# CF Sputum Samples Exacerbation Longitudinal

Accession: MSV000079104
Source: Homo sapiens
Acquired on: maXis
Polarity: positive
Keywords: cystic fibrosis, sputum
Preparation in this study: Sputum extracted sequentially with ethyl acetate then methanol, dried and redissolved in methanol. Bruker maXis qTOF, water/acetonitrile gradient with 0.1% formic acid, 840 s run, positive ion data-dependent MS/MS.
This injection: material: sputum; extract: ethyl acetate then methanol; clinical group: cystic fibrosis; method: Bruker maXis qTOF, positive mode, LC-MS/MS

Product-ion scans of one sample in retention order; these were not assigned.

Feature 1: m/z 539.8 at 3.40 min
159.1/16,188.1/50,189.1/28,205.1/38,330.5/17,332.6/25,368.5/16,386.5/32,395.5/26,415.2/15,420.7/17,423.7/16,424.5/26,440.5/21,442.5/15,446.2/15,451.5/45,456.8/15,460.3/17,460.5/20,480.5/27,498.5/100,499.4/16,504.4/16,504.9/15,507.5/51,508.0/27,522.1/20

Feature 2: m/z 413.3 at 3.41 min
112.1/17,115.1/18,132.0/20,132.1/24,188.1/17,201.1/21,234.9/18,243.9/17,253.0/19,253.9/19,280.1/21,285.9/22,303.2/19,310.9/23,313.1/18,314.9/40,316.9/34,318.9/19,319.9/19,321.5/24,327.9/21,332.9/27,334.9/31,352.9/30,368.9/18,370.9/100,373.3/17,406.2/19

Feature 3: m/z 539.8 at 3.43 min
110.1/20,182.1/21,188.1/50,201.1/21,262.9/21,263.1/19,324.1/22,333.1/19,340.0/24,367.2/19,381.7/23,388.9/20,395.5/39,411.4/22,412.7/21,424.5/32,433.5/20,442.5/93,443.0/21,451.5/55,452.0/37,480.7/22,489.5/29,498.5/100,499.0/35,499.5/22,507.5/79,508.0/24

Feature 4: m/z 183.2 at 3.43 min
89.0/29,98.0/24,98.0/26,102.0/22,107.0/29,114.0/24,116.0/26,116.9/43,118.9/23,119.9/24,120.9/27,125.0/49,126.0/30,134.0/100,134.9/58,135.0/28,139.0/43,139.0/29,141.0/45,143.0/28,152.8/23,153.0/62,157.0/22,164.0/22,164.9/31,175.0/28,177.0/42,183.1/25

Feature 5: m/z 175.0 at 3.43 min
89.9/37,99.0/35,105.1/32,113.0/26,115.6/28,116.0/46,116.9/38,120.9/41,121.0/37,122.0/28,123.0/50,123.5/45,126.0/39,134.0/80,135.0/37,136.1/37,139.0/72,140.0/34,140.9/34,141.0/47,143.0/48,153.0/34,154.9/28,157.0/84,159.0/35,164.0/43,166.0/42,175.0/100

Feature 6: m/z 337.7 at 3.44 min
196.1/70,206.1/72,224.9/60,230.4/61,231.6/86,234.9/60,236.0/73,252.9/66,255.4/69,258.9/64,260.9/64,262.9/64,266.9/59,270.9/77,271.7/70,276.9/100,277.6/61,286.1/62,292.9/59,294.9/94,294.9/66,295.1/70,296.9/69,312.9/63,316.9/63,318.9/64,330.9/67,331.9/59

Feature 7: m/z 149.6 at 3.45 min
86.8/8,89.0/8,91.0/6,98.0/11,102.9/7,105.0/9,108.0/7,109.0/7,111.0/7,115.6/8,116.1/6,116.9/12,117.0/9,117.1/7,119.1/7,120.1/14,122.1/8,123.0/6,124.6/13,127.0/7,131.0/6,132.0/6,134.0/6,134.0/6,134.1/32,134.9/11,135.1/100,136.1/18

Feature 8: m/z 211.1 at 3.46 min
96.1/17,98.0/15,107.0/28,107.1/15,116.0/27,117.0/15,117.9/18,123.0/17,125.0/33,126.0/15,134.0/100,134.5/18,134.9/48,143.0/17,144.0/34,157.0/16,157.1/15,159.0/42,169.0/36,173.0/31,174.1/16,177.0/40,186.9/15,187.0/55,192.1/18,193.1/17,194.1/31,205.0/35

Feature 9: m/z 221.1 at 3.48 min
102.0/63,106.1/36,111.5/33,116.9/32,118.9/26,122.9/33,123.0/35,132.0/34,134.9/100,141.0/61,153.0/31,154.9/36,159.0/38,160.0/42,170.9/27,171.0/44,175.0/35,177.0/56,177.1/27,178.9/36,179.0/32,189.1/25,191.4/34,194.1/38,195.0/32,200.9/35,201.9/31,208.1/30

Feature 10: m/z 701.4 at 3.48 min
129.1/5,133.1/6,136.1/5,195.1/5,225.2/6,260.1/7,269.2/5,358.9/6,361.7/6,367.7/6,368.9/6,378.2/5,380.2/6,416.2/6,477.4/6,478.8/7,490.8/6,514.9/6,525.3/6,525.4/7,533.5/6,556.3/5,598.8/6,616.7/6,644.0/12,681.8/6,698.0/6,701.4/100

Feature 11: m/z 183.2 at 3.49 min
89.0/65,98.0/24,98.0/33,98.1/26,101.0/22,104.0/22,107.0/39,115.0/21,116.0/24,116.5/29,116.9/31,125.0/47,125.5/28,132.0/25,134.0/100,134.9/24,136.9/36,139.0/34,140.0/22,141.0/36,143.0/41,143.5/24,144.0/23,145.9/23,147.0/22,153.0/22,175.0/33,177.0/89

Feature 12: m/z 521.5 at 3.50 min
211.2/26,236.1/25,247.1/22,270.7/24,277.1/32,285.2/27,310.0/28,310.1/28,320.2/22,321.0/25,329.2/23,339.5/23,359.3/22,368.5/47,386.5/48,387.9/25,395.5/48,396.3/26,401.9/26,402.3/22,442.6/24,443.0/24,447.2/22,451.5/100,473.8/22,498.5/26,508.0/22,521.7/28

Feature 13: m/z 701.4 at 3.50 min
126.0/51,127.1/44,147.1/53,171.1/50,174.1/52,195.1/56,242.1/49,244.1/71,252.1/44,253.1/54,390.2/55,424.8/55,478.3/64,535.3/47,535.8/47,537.3/50,555.3/70,559.1/46,567.8/45,572.7/47,573.3/51,587.8/47,602.0/54,610.8/50,638.7/51,684.6/45,701.4/88,701.4/100

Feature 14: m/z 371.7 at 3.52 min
98.0/12,106.1/41,133.1/36,142.1/16,177.1/19,183.1/79,184.2/13,185.2/18,187.1/96,188.1/13,211.1/100,212.1/22,219.1/12,259.4/12,263.9/13,280.2/12,288.9/12,294.2/14,297.9/13,303.5/12,304.6/12,310.2/40,312.2/53,313.2/17,326.9/12,327.5/20,337.5/14,342.9/13

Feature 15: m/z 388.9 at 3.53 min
127.1/30,149.0/32,178.7/27,205.1/47,210.1/51,219.6/27,228.1/100,231.6/27,232.6/44,237.1/26,241.6/40,258.7/33,260.6/46,266.7/94,267.2/40,275.7/86,276.6/26,276.7/38,281.1/37,282.2/27,283.7/53,289.7/44,294.9/33,338.2/38,350.9/43,365.2/38,366.2/31,389.3/29

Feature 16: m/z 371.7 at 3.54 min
98.0/15,106.1/14,133.1/24,135.1/15,142.1/22,183.2/53,187.1/52,211.1/100,215.1/31,231.9/14,255.9/15,285.5/17,295.8/15,295.9/14,296.0/16,299.6/16,300.5/19,306.5/15,310.2/38,311.9/17,312.2/37,317.5/16,324.9/16,339.9/19,340.9/16,350.9/15,354.9/18,359.4/15

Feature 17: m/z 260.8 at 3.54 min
114.1/29,134.0/31,143.0/30,144.0/36,162.0/37,165.0/28,170.1/28,173.5/30,183.1/30,200.0/73,201.4/27,202.9/28,205.0/29,210.6/27,214.9/47,214.9/28,217.1/31,218.9/100,222.9/28,226.0/31,235.9/35,236.9/75,238.0/29,238.9/30,250.4/28,253.9/28,255.0/34,256.2/35

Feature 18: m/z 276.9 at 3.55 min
99.0/42,116.9/46,130.1/74,134.0/56,143.0/53,146.0/42,152.9/52,153.0/100,161.0/43,171.0/60,171.0/45,179.0/39,189.0/41,192.9/41,193.6/42,195.6/55,198.9/70,200.8/44,208.9/55,213.9/46,216.9/49,220.9/47,222.4/45,235.0/46,239.9/49,242.4/46,248.9/39,267.0/47

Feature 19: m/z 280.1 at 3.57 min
102.0/46,116.9/45,166.9/58,173.9/59,180.5/71,182.0/50,184.9/46,186.4/46,189.1/49,194.4/59,195.9/100,196.6/47,204.3/55,212.9/48,216.9/46,222.9/54,224.4/47,230.9/66,231.1/63,232.9/63,234.9/50,241.9/59,243.0/65,245.4/60,245.9/60,252.9/56,260.9/47,270.9/59

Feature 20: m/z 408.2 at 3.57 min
88.0/11,129.1/8,173.1/15,186.1/8,201.1/13,205.1/9,224.4/9,241.9/10,271.2/8,280.9/8,284.9/9,297.3/9,308.4/10,309.0/8,315.2/9,316.9/10,320.1/9,326.9/9,330.4/11,342.7/9,350.9/8,367.9/9,373.2/10,400.7/8,406.2/100,406.3/10,406.4/8,406.7/58

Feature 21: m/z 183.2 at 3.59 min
98.0/100,98.0/24,99.0/28,101.9/23,105.0/29,107.0/42,112.0/25,116.0/91,116.9/29,125.0/44,125.5/39,126.0/61,127.0/26,134.0/66,134.9/24,136.9/27,137.9/31,139.0/30,141.0/23,143.0/67,153.0/33,155.0/44,159.0/25,161.0/30,164.0/27,173.0/24,175.2/29,183.1/29

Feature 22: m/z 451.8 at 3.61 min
110.1/26,173.1/100,185.1/15,201.1/28,235.6/17,270.2/16,293.2/23,300.4/18,307.4/16,308.9/16,328.7/17,333.7/16,341.2/17,344.2/19,352.2/16,355.1/17,357.4/15,370.9/22,373.2/21,373.5/16,374.5/15,382.4/20,387.5/21,388.9/19,408.2/20,410.6/18,412.9/16,416.8/15

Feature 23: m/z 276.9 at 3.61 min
116.9/35,134.9/100,153.0/33,172.9/30,177.0/36,179.9/29,181.0/39,182.9/29,183.2/28,191.9/33,191.9/32,192.9/43,198.9/36,199.9/32,200.9/30,205.1/29,212.9/31,216.9/29,219.9/31,228.9/40,230.9/28,231.9/40,235.0/52,236.0/48,237.9/30,238.0/35,238.9/33,241.0/28

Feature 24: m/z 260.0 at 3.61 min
89.0/18,97.0/16,107.0/16,116.0/20,134.9/15,143.0/18,153.0/16,161.0/15,164.0/16,173.9/16,175.0/17,176.9/17,182.9/22,184.9/19,194.5/26,200.9/63,201.9/16,207.9/20,211.9/18,216.9/29,218.9/34,228.5/21,232.9/17,236.9/100,252.0/17,252.9/17,253.0/19,255.0/17

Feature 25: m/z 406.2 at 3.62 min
124.1/58,210.1/42,214.9/51,223.1/44,227.1/48,233.4/60,266.9/45,267.9/51,281.4/55,289.9/48,291.1/49,294.9/61,300.9/47,317.9/48,319.6/54,320.4/55,333.6/43,343.4/45,344.4/43,346.5/58,352.4/45,354.9/64,366.1/43,366.9/46,384.2/44,396.0/58,397.9/48,406.2/100

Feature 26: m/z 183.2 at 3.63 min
89.0/33,89.5/30,98.0/39,107.0/36,110.0/25,111.0/33,116.0/66,116.5/36,120.0/25,122.9/45,125.0/86,127.9/30,133.0/27,134.0/77,134.9/59,137.0/26,141.0/55,143.0/100,143.5/36,144.0/51,146.5/37,155.0/29,157.0/47,159.0/26,168.1/26,173.0/32,175.0/31,177.0/53

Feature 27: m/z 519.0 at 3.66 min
90.1/44,120.1/73,135.0/44,136.1/36,173.1/44,201.1/79,201.1/51,293.2/33,331.2/33,364.9/39,368.5/33,369.0/40,370.3/42,390.2/37,395.4/35,395.5/92,401.5/43,414.2/36,424.5/71,425.9/49,442.5/42,451.5/100,480.5/37,496.3/39,499.0/35,507.5/93,517.3/47,517.3/45

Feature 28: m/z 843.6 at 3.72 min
115.1/19,221.1/20,310.2/35,310.2/33,358.4/23,367.7/39,440.2/25,528.1/30,620.7/18,632.3/31,644.0/22,661.9/28,680.6/23,688.7/21,706.4/30,713.6/41,717.2/37,717.3/38,732.7/19,734.9/28,742.6/35,743.6/28,769.8/35,797.7/20,806.7/23,843.4/72,843.6/69,843.9/100

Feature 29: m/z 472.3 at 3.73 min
122.1/21,132.1/17,133.1/15,147.1/14,167.1/15,178.1/15,218.8/17,282.9/15,291.9/15,305.2/15,342.9/17,355.8/16,377.3/14,378.9/16,385.4/16,386.9/16,395.4/16,397.4/15,400.2/17,413.3/24,413.4/18,436.7/14,442.3/15,448.9/15,455.0/17,468.0/15,472.3/100,472.5/16

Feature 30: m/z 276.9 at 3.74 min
102.0/46,107.0/41,116.9/89,123.0/35,126.0/35,134.9/56,152.5/46,153.0/38,175.9/34,192.1/47,192.9/33,194.9/34,195.9/37,198.9/100,202.9/37,203.0/38,205.0/34,210.9/33,214.9/44,216.9/70,232.9/34,234.9/36,235.0/88,235.8/37,237.9/36,240.9/46,251.9/40,252.9/47

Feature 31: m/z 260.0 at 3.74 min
116.9/16,125.0/31,134.0/22,143.5/20,153.0/16,157.0/18,162.0/16,164.0/20,171.0/16,174.9/18,179.0/24,189.4/18,191.0/17,199.9/17,200.9/29,202.9/17,210.0/25,216.9/33,216.9/21,218.9/50,219.4/17,230.9/23,232.0/18,235.0/17,236.9/100,238.0/33,253.0/32,255.0/50

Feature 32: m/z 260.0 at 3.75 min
101.9/29,108.4/30,116.9/28,125.0/100,125.5/29,134.0/58,139.0/34,144.0/27,146.0/31,161.1/34,178.9/32,180.9/27,189.6/30,194.9/27,197.9/31,200.9/60,201.0/31,212.9/31,216.9/60,218.9/98,221.4/27,234.9/29,236.0/32,236.9/76,237.9/31,252.9/48,255.0/53,256.0/31

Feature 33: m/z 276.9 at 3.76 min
116.9/29,138.1/31,153.0/50,154.0/34,162.9/29,171.0/42,175.6/27,181.0/39,189.0/31,194.9/38,194.9/29,195.9/52,197.0/29,199.0/79,205.0/34,211.9/28,212.9/37,224.9/31,231.0/43,231.9/27,232.0/27,232.5/27,233.9/31,233.9/29,235.0/100,236.9/35,239.0/27,263.4/31

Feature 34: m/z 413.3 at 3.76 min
135.0/53,141.0/52,198.1/53,219.1/49,235.5/46,241.6/44,250.6/57,273.9/52,278.9/53,289.1/51,296.4/50,302.0/54,303.2/50,310.9/69,311.2/44,314.9/50,315.2/51,316.1/66,316.9/84,324.4/52,326.9/47,327.9/50,332.9/84,334.9/67,350.9/60,352.9/100,370.9/74,372.9/84

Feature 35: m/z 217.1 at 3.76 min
98.0/52,101.0/58,129.0/48,154.9/46,155.5/49,156.0/61,157.0/52,164.1/75,164.9/66,169.0/51,173.9/71,174.9/46,175.0/87,175.8/54,176.0/55,182.0/100,191.9/63,193.0/65,196.9/50,198.0/46,198.0/47,200.0/51,200.9/75,201.0/65,203.4/54,209.1/47,214.9/46,215.0/47

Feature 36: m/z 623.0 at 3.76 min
107.1/16,132.1/17,136.1/16,147.1/18,195.1/16,215.1/16,225.9/18,247.2/20,261.7/17,268.1/18,356.2/20,362.2/19,382.5/24,416.0/18,416.8/17,424.3/18,429.9/16,433.8/17,457.6/16,471.3/19,477.8/17,487.3/16,500.8/16,540.0/26,541.0/26,583.3/17,603.0/17,623.0/100

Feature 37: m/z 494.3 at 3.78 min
97.1/24,120.1/29,131.1/24,139.0/27,188.1/26,209.1/25,217.1/25,221.1/26,225.1/29,232.9/28,272.2/32,309.7/27,316.2/27,334.7/25,339.0/25,360.9/27,361.0/28,361.9/27,396.0/32,396.9/26,402.8/24,424.9/28,446.3/24,454.3/30,456.2/25,461.8/25,491.3/28,494.3/100

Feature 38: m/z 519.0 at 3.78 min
157.1/31,212.9/27,215.2/25,345.6/25,371.9/27,376.5/53,377.5/29,395.5/27,398.2/26,406.9/30,411.3/25,411.8/28,421.0/30,423.0/26,425.0/29,426.1/24,431.0/29,434.7/28,442.5/53,442.6/28,451.5/37,459.9/24,480.5/47,498.5/100,507.5/27,516.3/63,517.0/28,519.0/27

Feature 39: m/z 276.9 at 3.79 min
98.0/53,105.1/70,116.9/51,125.5/54,133.9/58,134.9/96,149.0/54,151.1/58,152.1/62,153.0/52,162.9/62,165.9/59,171.0/53,181.0/50,183.9/55,188.9/55,194.9/68,195.0/58,197.9/56,206.5/53,215.9/57,217.0/51,221.9/59,224.4/58,230.9/100,232.4/52,253.9/59,272.9/55

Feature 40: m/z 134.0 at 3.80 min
116.0/29,116.9/28,117.6/14,117.9/25,118.9/24,120.1/24,121.1/36,123.0/33,125.0/100,126.0/7,126.0/5,134.0/75

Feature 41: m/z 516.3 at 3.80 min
120.1/40,166.1/26,173.1/65,177.1/20,188.6/21,251.2/22,314.1/19,333.4/23,347.2/25,351.8/21,353.1/19,379.9/28,394.8/23,402.9/19,410.2/19,418.1/19,422.7/21,432.2/26,432.3/21,433.2/21,436.4/19,436.8/19,449.3/19,460.8/26,476.8/23,496.1/19,513.3/22,516.3/100

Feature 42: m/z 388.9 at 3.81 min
138.0/27,146.1/27,149.0/100,153.0/42,164.0/29,168.0/34,210.0/31,223.1/28,232.9/31,233.9/33,251.9/27,252.9/27,273.5/26,275.9/31,276.9/29,283.4/29,285.9/27,288.5/31,293.2/27,305.3/26,317.6/29,319.9/28,330.9/32,334.9/27,334.9/29,342.4/28,348.9/27,353.1/32

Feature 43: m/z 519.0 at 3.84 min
172.0/42,231.1/41,264.4/56,329.5/45,338.1/41,365.1/37,378.9/39,391.8/48,395.5/100,404.5/37,421.9/56,422.9/42,432.8/41,442.5/45,451.5/99,454.9/44,456.2/37,456.8/41,459.8/42,474.6/39,479.2/45,480.5/46,488.5/37,489.8/38,498.5/88,507.5/95,508.0/41,516.8/40

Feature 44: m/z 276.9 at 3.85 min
101.0/54,116.9/98,134.9/57,142.9/49,151.1/46,153.0/100,154.0/61,162.9/52,170.0/46,171.0/71,181.0/52,183.9/47,189.0/46,194.9/62,194.9/48,195.9/57,198.9/78,199.0/55,204.9/48,213.9/50,228.9/80,230.9/52,231.4/66,235.0/66,236.9/49,240.9/61,247.4/46,249.0/59

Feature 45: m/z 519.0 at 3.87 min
127.1/27,151.0/36,156.1/30,173.1/32,185.2/27,199.2/27,340.0/32,344.0/33,359.0/29,361.9/39,366.9/29,391.0/28,395.5/32,433.2/30,436.5/30,442.5/27,451.5/60,455.0/41,455.8/42,460.5/30,461.4/27,479.2/30,480.5/36,489.0/31,489.5/47,498.5/51,499.0/30,507.5/100

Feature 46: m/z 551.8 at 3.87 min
145.0/33,173.1/55,211.6/32,219.1/86,358.7/32,375.5/32,386.2/73,395.5/35,401.4/35,429.8/35,433.8/42,434.3/32,441.5/41,443.5/32,451.8/55,471.1/33,480.6/36,483.6/36,486.3/33,489.5/47,494.8/33,504.8/31,510.0/100,521.0/38,528.0/32,537.0/37,540.0/40,551.8/35

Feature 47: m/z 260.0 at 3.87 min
102.0/22,116.0/27,116.5/24,126.9/21,134.0/29,134.9/36,146.0/23,148.0/19,149.4/21,152.9/19,154.9/27,177.0/21,194.9/23,198.9/23,199.9/26,200.9/100,208.4/27,216.9/31,218.9/62,224.4/23,226.9/23,234.9/34,236.9/56,238.2/25,239.0/23,240.4/24,256.0/25,257.0/27

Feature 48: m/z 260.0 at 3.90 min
82.0/27,98.0/24,125.0/31,125.0/24,136.0/23,144.0/24,150.0/22,155.0/19,160.0/21,171.0/22,171.1/19,171.9/21,172.1/22,173.0/22,175.4/25,181.0/23,182.9/24,198.9/19,200.9/40,201.9/21,212.9/34,218.9/54,235.0/30,236.0/19,236.9/100,238.9/21,247.9/21,255.0/49

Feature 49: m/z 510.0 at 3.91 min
120.1/55,184.1/54,201.1/55,214.2/50,296.2/50,307.2/54,323.2/55,357.7/62,358.6/52,370.9/51,388.9/83,389.9/89,392.7/50,406.2/54,407.8/55,413.5/61,414.2/57,424.5/55,424.9/53,434.7/60,439.2/51,450.8/57,450.9/56,454.9/50,472.3/53,488.8/61,493.5/57,507.3/100

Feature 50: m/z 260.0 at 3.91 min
99.0/21,103.0/23,107.0/24,108.0/25,125.5/23,134.0/28,134.5/26,143.0/43,144.0/20,147.0/24,181.9/21,183.4/21,183.9/24,191.9/25,193.9/27,198.9/29,198.9/21,200.9/58,202.1/24,202.1/20,215.9/21,218.0/21,218.9/51,223.4/23,236.8/21,236.9/100,238.0/26,253.0/39

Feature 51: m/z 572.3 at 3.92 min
133.1/25,173.1/34,175.1/26,242.1/41,294.2/25,302.2/29,311.2/27,331.2/30,351.7/41,388.9/34,397.2/26,401.2/25,407.2/26,416.4/37,421.8/30,421.8/30,424.3/49,448.8/26,476.8/24,498.6/28,512.8/27,513.1/34,533.8/30,538.0/25,563.3/100,563.8/50,564.3/25,564.8/33
